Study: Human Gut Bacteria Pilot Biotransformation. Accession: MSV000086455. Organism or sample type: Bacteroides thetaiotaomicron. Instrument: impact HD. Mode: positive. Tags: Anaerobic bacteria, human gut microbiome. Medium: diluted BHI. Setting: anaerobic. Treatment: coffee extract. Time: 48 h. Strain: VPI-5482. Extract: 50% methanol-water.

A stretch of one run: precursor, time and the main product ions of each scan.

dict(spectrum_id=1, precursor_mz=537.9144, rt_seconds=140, mzs=[331.1462,171.0434,189.0567,416.2164,242.0898,173.0223,86.0095,332.1494,145.0230,143.0436,155.0459,86.0457,129.0622,288.0642], intensities=[100,72,58,57,44,31,28,24,21,20,20,19,18,18])

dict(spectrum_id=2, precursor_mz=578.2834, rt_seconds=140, mzs=[428.2057,331.1454,217.1071,229.1299,120.0383,429.2083,245.1048,171.0443,226.0931,70.0100,375.1383,575.2822,155.0452,376.1774], intensities=[100,70,69,67,56,44,42,33,33,31,26,25,20,19])

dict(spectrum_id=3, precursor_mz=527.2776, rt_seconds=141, mzs=[187.0770,357.1636,244.1053,155.0453,171.0428,127.0454,358.1666,143.0795,188.0796,143.0430,86.0460,70.0098,129.0617,86.0089], intensities=[100,69,31,26,23,17,14,13,11,10,7,7,6,6])

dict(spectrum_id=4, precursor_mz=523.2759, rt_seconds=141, mzs=[155.0457,127.0454,187.0767,215.1121,357.1635,369.2014,466.2603,309.1386,70.0102,244.1060,252.1116,171.0429,272.1399,129.0609], intensities=[100,97,56,51,38,31,21,20,20,19,17,16,16,12])

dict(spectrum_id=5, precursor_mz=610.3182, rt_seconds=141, mzs=[127.0454,155.0456,610.3203,286.1566,456.2379,268.1081,553.2963,171.0431,70.0102,183.1167,325.1360,535.2804,353.2055,129.0614], intensities=[100,89,78,45,41,31,29,27,24,22,19,18,17,16])

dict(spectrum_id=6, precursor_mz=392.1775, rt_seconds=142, mzs=[245.0900,120.0379,110.0265,70.0100,136.0363,266.1036,86.0461,155.0562,217.0923,129.0616,246.0932,84.0297,195.0576,116.0272], intensities=[100,60,33,32,20,19,16,16,13,12,11,10,9,8])

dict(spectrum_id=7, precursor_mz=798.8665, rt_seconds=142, mzs=[551.7529,552.2542,272.1038,632.7833,713.8125,143.0798,798.8714,442.2213,633.2833,714.3125,552.7553,796.3815,171.0432,717.8370], intensities=[100,60,41,35,32,27,26,25,22,21,18,16,16,15])

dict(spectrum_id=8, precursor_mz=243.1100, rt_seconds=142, mzs=[86.0458,83.9936,172.0786,182.0648,132.0613,171.0710,98.9281,168.0468,110.0267,167.0379,84.0307,157.0544,170.0632,120.0376], intensities=[100,75,27,19,14,13,13,12,12,11,11,11,10,8])

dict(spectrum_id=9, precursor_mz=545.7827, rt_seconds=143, mzs=[203.0743,260.1024,155.0458,127.0452,242.0895,366.6812,545.7838,70.0098,261.1052,367.1828,204.0767,311.1649,368.1900,402.2188], intensities=[100,67,53,38,22,21,16,15,11,10,10,9,8,7])

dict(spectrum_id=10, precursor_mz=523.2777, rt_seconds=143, mzs=[217.0913,155.0456,127.0457,244.1059,215.1124,70.0104,187.0764,129.0616,357.1635,171.0432,523.2809,309.1395,369.2012,86.0463], intensities=[100,88,79,50,39,38,37,29,26,21,21,20,20,18])

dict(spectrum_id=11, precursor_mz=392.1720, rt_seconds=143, mzs=[245.0901,120.0380,110.0263,70.0099,155.0556,266.1023,217.0934,136.0371,86.0463,246.0934,249.0762,129.0611,84.0296,116.0268], intensities=[100,57,42,36,25,22,14,14,13,12,11,10,9,7])

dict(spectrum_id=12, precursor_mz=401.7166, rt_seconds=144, mzs=[244.1057,147.0390,136.0362,299.1896,129.0612,84.0297,70.0101,227.0773,233.1038,181.1018,130.0094,281.1772,396.2505,261.1022], intensities=[100,55,46,45,30,29,24,24,23,23,23,21,17,15])
